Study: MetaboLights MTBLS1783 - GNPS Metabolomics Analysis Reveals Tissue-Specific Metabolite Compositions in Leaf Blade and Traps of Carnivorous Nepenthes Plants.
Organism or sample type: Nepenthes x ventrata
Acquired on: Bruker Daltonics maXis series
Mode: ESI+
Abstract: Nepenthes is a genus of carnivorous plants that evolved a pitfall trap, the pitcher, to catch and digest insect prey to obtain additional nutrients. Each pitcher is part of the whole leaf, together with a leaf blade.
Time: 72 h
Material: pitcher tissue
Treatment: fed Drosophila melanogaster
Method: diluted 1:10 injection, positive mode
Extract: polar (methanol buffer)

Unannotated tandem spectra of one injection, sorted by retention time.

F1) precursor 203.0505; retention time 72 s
> 73.0301:10
> 111.0280:15
> 117.0268:18
> 123.0118:10
> 124.9996:15
> 136.0208:11
> 143.0205:11
> 144.9984:12
> 175.9890:10
> 203.0512:100

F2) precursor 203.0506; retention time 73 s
> 56.0524:8
> 89.9975:9
> 119.0186:12
> 131.0233:14
> 132.0180:8
> 143.0187:18
> 147.9514:11
> 161.0288:14
> 162.0334:9
> 203.0534:100

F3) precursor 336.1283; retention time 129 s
> 85.9441:8
> 86.0955:84
> 90.9503:9
> 98.9515:8
> 101.9770:15
> 122.9805:9
> 132.1014:100
> 133.1062:9
> 191.9723:19
> 245.9387:11

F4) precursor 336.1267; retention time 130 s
> 81.9960:10
> 86.0963:80
> 90.9465:10
> 119.0982:9
> 132.1001:100
> 155.9455:8
> 173.9606:10
> 174.9667:8
> 191.9711:18
> 245.9416:8

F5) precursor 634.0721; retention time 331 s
> 194.9746:16
> 207.0673:12
> 243.0101:11
> 314.9890:18
> 317.0085:10
> 343.9973:100
> 345.0052:41
> 363.0164:11
> 482.0290:29
> 634.0807:15

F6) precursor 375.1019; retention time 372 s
> 128.0477:4
> 156.0356:4
> 158.0608:4
> 185.0408:12
> 186.0477:4
> 212.0447:5
> 213.0537:4
> 257.0320:4
> 357.0881:4
> 375.1046:100

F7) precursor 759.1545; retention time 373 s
> 260.9832:24
> 302.9950:24
> 304.0021:19
> 305.0051:31
> 341.0100:43
> 407.0447:100
> 408.0446:28
> 435.0545:31
> 436.0696:18
> 597.1087:56

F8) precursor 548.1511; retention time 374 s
> 85.0283:19
> 97.0284:14
> 124.9904:11
> 145.0469:15
> 229.0166:16
> 247.0255:11
> 277.0652:16
> 287.0231:9
> 372.0945:100
> 373.1010:16

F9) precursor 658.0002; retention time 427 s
> 221.0436:8
> 304.0483:9
> 384.9740:15
> 385.9717:13
> 394.0055:9
> 466.0066:9
> 490.9728:12
> 585.0057:9
> 656.0026:14
> 658.0059:100

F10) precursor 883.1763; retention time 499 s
> 123.0436:59
> 153.0182:100
> 179.0329:19
> 271.0618:45
> 272.0681:15
> 287.0623:21
> 299.0585:13
> 332.0536:17
> 442.0847:22
> 714.1477:17

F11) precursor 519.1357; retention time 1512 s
> 73.0459:59
> 147.0650:30
> 149.0442:28
> 167.0550:20
> 223.0638:17
> 281.0535:100
> 282.0509:25
> 299.0639:55
> 300.0623:19
> 415.0399:17

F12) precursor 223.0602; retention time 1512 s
> 73.0502:31
> 95.0589:36
> 137.9617:29
> 160.9530:32
> 169.9400:30
> 177.9548:34
> 207.0316:100
> 207.1870:53
> 208.0356:37
> 209.0103:29

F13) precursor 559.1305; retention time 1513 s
> 71.0847:11
> 91.0547:8
> 115.9751:8
> 163.9894:7
> 167.9488:9
> 181.1609:9
> 238.9151:9
> 371.2197:6
> 515.9918:5
> 559.1343:100

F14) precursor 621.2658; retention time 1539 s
> 474.2095:18
> 475.2157:31
> 476.2224:11
> 533.2531:18
> 534.2595:18
> 561.2506:98
> 562.2474:26
> 563.2561:22
> 593.2793:13
> 621.2686:100

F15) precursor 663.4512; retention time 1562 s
> 57.0695:18
> 383.1417:8
> 385.1472:8
> 439.2026:53
> 440.2042:19
> 495.2641:100
> 496.2737:13
> 551.3257:15
> 607.3976:9
> 663.4564:45

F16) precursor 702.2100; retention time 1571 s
> 73.0461:43
> 223.0632:82
> 266.9950:37
> 281.0516:33
> 282.0515:32
> 355.0691:98
> 359.0274:33
> 371.1033:100
> 372.1025:43
> 445.1198:50

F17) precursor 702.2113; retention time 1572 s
> 73.0461:37
> 149.0427:27
> 207.0322:43
> 223.0651:54
> 224.0627:30
> 266.9980:46
> 281.0516:95
> 355.0669:53
> 371.1009:100
> 445.1193:56

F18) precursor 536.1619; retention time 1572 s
> 73.0467:47
> 91.0562:30
> 147.0648:31
> 225.0397:21
> 281.0490:71
> 282.0530:27
> 282.2785:100
> 299.0608:40
> 505.1078:27
> 536.1613:28

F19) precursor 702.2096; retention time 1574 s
> 73.0472:46
> 223.0636:96
> 266.9984:41
> 281.0533:51
> 297.0826:38
> 341.0168:44
> 355.0693:90
> 371.1011:100
> 372.1015:36
> 445.1209:33

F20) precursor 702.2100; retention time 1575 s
> 73.0471:57
> 149.0444:28
> 223.0626:76
> 266.9992:31
> 281.0509:62
> 341.0161:32
> 355.0693:57
> 371.1030:100
> 372.1015:33
> 445.1187:46

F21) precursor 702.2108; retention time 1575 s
> 73.0466:61
> 223.0637:70
> 266.9987:41
> 281.0500:38
> 341.0176:36
> 355.0703:63
> 371.1010:100
> 372.1034:33
> 373.0979:27
> 445.1184:53

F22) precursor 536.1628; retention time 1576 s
> 73.0462:75
> 91.0565:23
> 147.0653:44
> 149.0437:55
> 221.0891:22
> 281.0511:100
> 282.0509:30
> 282.2799:32
> 299.0623:44
> 503.1071:21

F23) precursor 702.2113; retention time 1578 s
> 73.0466:50
> 223.0639:64
> 266.9982:33
> 281.0508:48
> 297.0809:27
> 341.0172:28
> 355.0685:52
> 371.1015:100
> 372.1009:30
> 445.1204:47

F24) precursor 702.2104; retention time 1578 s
> 73.0471:45
> 223.0635:73
> 266.9992:36
> 281.0507:51
> 341.0184:27
> 355.0689:58
> 371.1009:100
> 372.1038:22
> 429.0887:33
> 445.1192:41

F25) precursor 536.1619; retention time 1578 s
> 73.0468:23
> 147.0651:29
> 149.0446:39
> 221.0826:16
> 281.0516:100
> 282.0517:33
> 282.2793:26
> 299.0631:34
> 415.0354:13
> 503.1096:19

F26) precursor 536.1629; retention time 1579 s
> 73.0462:29
> 91.0567:20
> 147.0667:41
> 149.0442:25
> 167.0551:21
> 281.0510:100
> 282.0503:22
> 282.2789:39
> 299.0605:55
> 503.1085:31

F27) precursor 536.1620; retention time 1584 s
> 73.0468:36
> 147.0648:49
> 149.0452:45
> 167.0547:25
> 281.0500:100
> 282.0510:23
> 282.2791:47
> 299.0601:52
> 415.0348:21
> 503.1088:33

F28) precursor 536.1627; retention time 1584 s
> 73.0461:74
> 147.0652:72
> 149.0444:54
> 281.0493:100
> 282.0512:24
> 282.2799:25
> 299.0615:43
> 415.0331:26
> 503.1062:29
> 519.1393:26

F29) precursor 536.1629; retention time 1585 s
> 73.0466:61
> 147.0655:64
> 149.0440:37
> 281.0514:100
> 282.0521:28
> 282.2797:32
> 299.0620:59
> 326.9654:23
> 415.0348:25
> 503.1077:36

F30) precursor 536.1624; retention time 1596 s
> 73.0470:46
> 147.0658:37
> 149.0441:51
> 281.0507:100
> 282.0502:22
> 282.2786:45
> 299.0610:37
> 326.9609:16
> 503.1087:27
> 504.1097:16

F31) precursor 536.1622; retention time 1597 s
> 73.0466:44
> 147.0658:28
> 149.0449:29
> 281.0508:100
> 282.0525:19
> 282.2790:59
> 283.0457:17
> 299.0621:64
> 503.1095:22
> 504.1046:21

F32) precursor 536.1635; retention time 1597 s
> 73.0460:50
> 147.0656:35
> 149.0431:22
> 167.0558:42
> 281.0509:100
> 282.0533:30
> 282.2781:59
> 299.0627:43
> 415.0331:19
> 503.1061:34

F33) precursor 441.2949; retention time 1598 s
> 69.0440:12
> 71.0868:11
> 85.1002:12
> 95.0866:15
> 115.9588:12
> 140.0928:11
> 145.0672:12
> 147.0789:11
> 421.7836:12
> 441.2947:100

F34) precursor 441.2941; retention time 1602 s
> 45.0322:10
> 46.0368:10
> 133.0832:9
> 169.0893:10
> 240.1527:10
> 240.2353:15
> 340.7177:9
> 356.8156:9
> 358.3689:9
> 441.3004:100

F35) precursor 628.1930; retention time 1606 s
> 207.0330:18
> 223.0642:53
> 226.0374:19
> 266.9974:34
> 281.0523:28
> 299.0603:18
> 355.0671:38
> 357.0724:18
> 371.1016:100
> 372.1024:37

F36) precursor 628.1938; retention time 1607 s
> 73.0465:57
> 91.0564:30
> 149.0456:23
> 223.0621:100
> 266.9997:38
> 281.0502:62
> 299.0624:24
> 355.0697:38
> 371.1006:83
> 372.1013:33

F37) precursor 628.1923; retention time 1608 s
> 73.0468:84
> 207.0325:35
> 223.0642:100
> 225.0424:30
> 266.9983:61
> 281.0497:73
> 285.0098:34
> 355.0699:56
> 371.1007:96
> 372.1010:32

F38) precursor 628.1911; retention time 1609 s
> 73.0465:49
> 223.0635:68
> 225.0431:27
> 266.9988:31
> 281.0507:51
> 297.0828:19
> 299.0603:20
> 355.0690:49
> 371.1020:100
> 372.1019:27

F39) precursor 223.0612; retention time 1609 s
> 73.0463:27
> 75.0264:17
> 95.0608:18
> 133.0130:30
> 175.9623:13
> 191.0039:13
> 207.0320:100
> 207.1855:20
> 208.0339:61
> 209.0114:14

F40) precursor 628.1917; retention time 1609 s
> 73.0466:59
> 223.0639:53
> 266.9994:30
> 281.0517:37
> 285.0085:20
> 299.0626:25
> 355.0687:35
> 371.1009:100
> 372.1005:26
> 445.1194:24

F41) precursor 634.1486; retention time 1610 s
> 209.0248:32
> 268.9930:16
> 281.0513:27
> 283.0520:28
> 357.0670:19
> 359.0694:18
> 371.0992:18
> 372.0964:17
> 585.5374:21
> 634.1571:100

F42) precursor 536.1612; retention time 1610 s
> 73.0465:42
> 147.0654:36
> 149.0439:43
> 281.0527:84
> 282.2782:100
> 299.0611:20
> 326.9641:17
> 415.0347:31
> 503.1116:25
> 504.1099:30

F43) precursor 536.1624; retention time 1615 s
> 73.0460:15
> 147.0645:15
> 149.0441:14
> 281.0526:36
> 282.0533:28
> 282.2787:100
> 283.0526:17
> 299.0605:20
> 299.3061:14
> 503.1054:38

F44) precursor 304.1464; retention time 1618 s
> 180.0742:9
> 193.0729:12
> 194.0832:12
> 200.0841:14
> 201.0920:16
> 235.1232:11
> 237.1196:100
> 244.1285:30
> 258.1251:15
> 274.1387:12

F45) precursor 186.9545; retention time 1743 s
> 55.9358:13
> 72.9361:18
> 90.9465:17
> 97.9671:13
> 106.9342:14
> 107.9504:14
> 117.9337:28
> 128.9379:21
> 136.9520:100
> 181.9521:13
